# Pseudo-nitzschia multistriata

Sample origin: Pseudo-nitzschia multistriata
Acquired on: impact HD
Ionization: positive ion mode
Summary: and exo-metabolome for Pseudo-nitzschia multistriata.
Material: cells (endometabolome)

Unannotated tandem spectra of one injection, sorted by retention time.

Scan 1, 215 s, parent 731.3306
184.0499	40
295.1304	17
516.2124	13
548.2413	20
565.2412	10
575.2280	16
579.2602	21
580.2658	70
581.2665	27
603.2220	12
607.2531	17
635.2501	100
636.2552	48
637.2592	16
667.2780	47
668.2825	28
699.3056	15
731.3296	18

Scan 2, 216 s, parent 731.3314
184.0501	20
515.2044	11
516.2109	18
547.2325	10
548.2377	12
575.2277	20
576.2310	10
579.2584	16
580.2662	39
581.2692	16
607.2548	19
608.2595	10
635.2506	100
636.2531	47
637.2586	11
667.2776	35
668.2812	15
699.3044	13

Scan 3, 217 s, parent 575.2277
456.1905	8
483.1801	8
484.1859	17
485.1865	8
498.2023	27
499.2080	79
500.2114	27
513.2269	7
514.2288	11
516.2131	45
517.2175	14
525.1900	8
531.2367	100
532.2387	40
533.2433	8
557.2181	21
558.2205	8
575.2266	46

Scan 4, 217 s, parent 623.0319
289.9259	5
291.9247	6
331.9441	10
351.9491	7
373.9543	5
393.9619	17
413.9716	14
415.9667	14
455.9836	15
457.9760	7
475.9899	20
477.9818	38
478.9885	5
540.0037	100
541.0042	13
558.0139	42
607.2482	6
623.0327	100

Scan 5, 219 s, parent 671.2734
184.0499	88
519.2339	22
520.2367	20
533.2213	19
549.2031	20
550.2100	22
563.2344	20
581.2311	20
581.2673	23
609.2709	61
610.2766	19
613.2645	25
637.2632	60
638.2670	53
641.2634	100
642.2631	34
642.2995	28
669.2908	52

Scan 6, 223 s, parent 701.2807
184.0500	100
185.0534	8
511.2688	7
523.2310	8
555.2598	10
582.2443	7
598.2778	7
599.2864	11
613.2682	7
625.2670	10
643.2749	7
653.2599	7
667.2777	27
668.2827	21
669.2652	9
685.2865	11
699.2986	11
701.2800	25

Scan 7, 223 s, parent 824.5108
86.0593	3
124.9667	3
184.0496	100
185.0530	5
357.1876	3
489.2440	3
491.2566	3
499.2836	4
543.2892	3
617.2419	2
639.4229	41
640.4268	23
641.4321	6
763.4229	10
764.4316	4
765.4267	4
821.4465	4
822.4948	9

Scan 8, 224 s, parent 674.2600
469.1823	3
470.1844	1
513.1739	12
514.1766	5
515.1740	2
557.2373	5
558.2404	2
559.2393	1
588.2579	2
595.2537	3
600.2222	6
601.2230	3
602.2227	2
615.2448	100
616.2476	55
617.2455	28
618.2479	7
643.2405	2

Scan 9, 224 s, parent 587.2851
253.1164	10
331.1536	12
346.1800	100
347.1852	25
390.1740	36
391.1753	12
481.1958	11
483.2119	17
484.2133	11
511.2105	16
511.2689	17
527.2056	11
537.2473	17
539.2239	13
543.2373	13
543.2946	21
544.2974	12
555.2191	10

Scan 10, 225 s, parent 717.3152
184.0516	71
194.9816	28
547.4700	32
555.2527	23
580.2617	19
581.2520	23
582.2551	22
598.2782	32
599.2786	21
613.3042	22
625.2695	50
653.2591	20
657.2961	21
667.2831	25
683.2715	29
685.2906	100
686.2906	27
717.3158	99

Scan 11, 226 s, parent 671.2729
513.1760	9
541.2451	6
555.2189	7
563.2249	6
585.2710	9
587.2408	9
595.2542	20
596.2615	6
615.2446	75
616.2486	25
617.2471	5
627.2496	8
628.2539	25
629.2603	100
630.2634	40
631.2668	8
669.2576	5
671.2736	49

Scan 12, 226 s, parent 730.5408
124.9684	2
184.0500	100
185.0535	6
450.1941	3
504.2086	2
519.2336	2
536.2375	4
537.2417	2
550.2534	3
551.2605	17
552.2644	6
580.2668	11
581.2716	5
607.2568	2
635.2495	2
667.2785	4
699.3069	2
730.5391	4

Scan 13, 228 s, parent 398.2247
138.0620	11
148.9959	100
149.9993	13
164.0452	6
184.0503	7
239.0769	11
240.0838	59
241.0867	11
250.0696	6
252.0486	11
266.0658	24
267.0713	22
268.0807	33
269.0865	9
296.1125	8
354.1591	6
369.1831	9
398.2246	52

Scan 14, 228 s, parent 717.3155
511.2643	24
512.2676	12
555.2587	31
556.2626	12
581.2725	18
583.2559	13
597.2726	13
598.2770	34
599.2784	22
625.2645	40
643.2809	13
653.2644	20
657.2955	12
667.2763	12
685.2881	72
686.2951	24
699.3077	16
717.3159	100

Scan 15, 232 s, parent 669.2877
505.2207	21
519.2366	30
520.2410	19
527.2050	16
533.2167	18
534.2158	21
536.2393	18
543.2343	18
545.2112	20
551.2328	16
587.2294	100
588.2343	38
619.2561	49
620.2586	20
635.2510	30
637.2650	64
638.2681	28
639.2795	28

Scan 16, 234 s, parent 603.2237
476.2112	23
485.2226	28
497.1962	22
498.2015	92
499.2097	92
500.2124	43
503.2452	27
515.2396	28
526.1923	23
527.2056	100
528.2018	28
531.2322	38
547.2327	37
548.2383	27
550.2546	46
559.2297	60
591.2598	50
603.2228	74

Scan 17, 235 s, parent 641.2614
477.2214	11
479.2371	10
494.2290	12
495.2343	59
496.2399	21
509.2148	9
509.2482	9
523.2299	17
537.2460	18
552.2714	23
553.2729	12
554.2535	18
567.2238	8
581.2362	27
582.2465	27
609.2310	10
639.2790	32
641.2637	100

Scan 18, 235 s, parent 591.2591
459.2116	2
460.2191	4
461.2269	4
473.2274	3
485.2279	3
487.2444	8
488.2489	3
505.2203	4
514.2317	3
529.2205	3
530.2253	3
531.2361	13
532.2415	9
533.2512	40
534.2543	11
565.2775	3
589.2435	28
591.2590	100

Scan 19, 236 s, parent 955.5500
555.1841	40
556.1877	19
557.1824	9
572.1888	48
573.1929	40
574.1985	17
593.2784	10
627.2076	75
628.2100	33
629.2091	16
645.2197	100
646.2221	54
647.2197	26
648.2226	8
677.2454	42
678.2502	23
679.2512	9
955.5499	14

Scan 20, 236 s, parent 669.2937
109.0685	41
149.0692	34
173.0711	31
185.1109	19
195.0952	19
211.0911	20
213.1078	100
231.1171	19
565.2903	19
566.2719	25
593.2712	19
593.3610	62
594.3674	24
625.2704	19
653.2976	33
653.3904	32
654.2938	20
669.2976	33

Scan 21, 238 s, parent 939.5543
556.1938	51
557.1962	28
558.1976	9
559.1902	2
574.2057	7
575.2050	4
587.2120	4
593.2685	2
597.1990	2
629.2240	100
630.2274	52
631.2266	28
632.2272	7
647.2353	4
648.2347	2
661.2526	8
662.2460	4
939.5529	7

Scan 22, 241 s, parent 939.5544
539.2408	4
556.1954	63
557.1953	24
558.1916	12
559.2000	4
574.2050	7
587.2128	7
597.1992	3
609.2216	2
615.2577	3
627.2127	3
629.2244	100
630.2275	62
631.2260	28
632.2282	6
661.2507	12
662.2539	7
939.5504	4

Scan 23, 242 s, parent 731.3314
124.9684	2
184.0500	100
185.0527	6
581.2772	2
597.2697	7
598.2780	7
612.2955	4
613.3011	7
614.3042	2
641.2609	2
656.2821	5
657.2924	5
658.2939	2
671.3064	2
699.3037	15
700.3076	9
701.3126	2
731.3312	19

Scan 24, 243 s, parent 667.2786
495.2322	6
522.2587	7
523.2655	18
524.2655	6
550.2574	20
551.2580	11
564.2720	7
577.2397	7
578.2493	6
580.2363	5
581.2699	6
582.2820	100
583.2853	28
584.2888	5
609.2708	28
610.2750	11
637.2675	8
651.2809	7

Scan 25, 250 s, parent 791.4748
86.0599	1
124.9701	2
146.9532	4
147.0873	1
184.0499	33
194.9805	2
231.1628	1
305.1960	1
311.2394	1
468.2618	1
489.2430	21
490.2453	5
543.2914	9
544.2945	3
591.4448	1
613.4199	5
737.4186	2
791.4747	100

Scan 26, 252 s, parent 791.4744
91.0196	1
96.9942	1
127.0091	1
133.0712	1
145.0231	1
184.0499	28
185.0205	1
243.0642	1
306.2021	1
359.2485	1
489.2417	31
490.2448	8
491.2457	1
543.2876	9
544.2868	4
613.4280	2
737.4177	1
791.4746	100

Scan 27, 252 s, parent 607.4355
447.2117	4
459.2122	4
460.2199	10
461.2272	12
462.2322	4
473.2285	3
487.2446	3
492.2460	3
505.2195	5
519.2372	4
547.2682	100
548.2709	38
549.2736	7
575.2642	6
576.2658	2
578.2518	4
579.2926	5
605.2756	4

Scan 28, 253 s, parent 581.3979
119.0541	41
145.0729	39
151.0475	35
157.0751	59
165.0654	72
171.0923	42
173.1074	33
183.0933	41
197.1111	35
203.1216	34
207.0982	32
207.1161	38
209.1120	46
221.1334	56
263.1622	35
489.3322	100
490.3345	40
581.3992	87

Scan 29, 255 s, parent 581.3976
119.0537	44
121.0704	44
143.0576	37
145.0735	54
151.0473	45
157.0746	72
165.0658	100
169.0757	44
171.0915	54
173.1079	39
183.0933	51
207.1142	47
209.1119	66
221.1148	43
221.1326	65
489.3321	94
490.3370	43
581.3980	89

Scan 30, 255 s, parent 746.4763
86.0580	8
121.0684	5
133.0728	7
146.9542	84
147.9583	4
164.9693	7
184.0491	52
433.1651	5
541.4230	23
542.4272	13
563.4046	100
564.4066	43
565.4124	4
687.3984	40
688.4044	20
743.4756	7
744.4858	5
746.4748	36
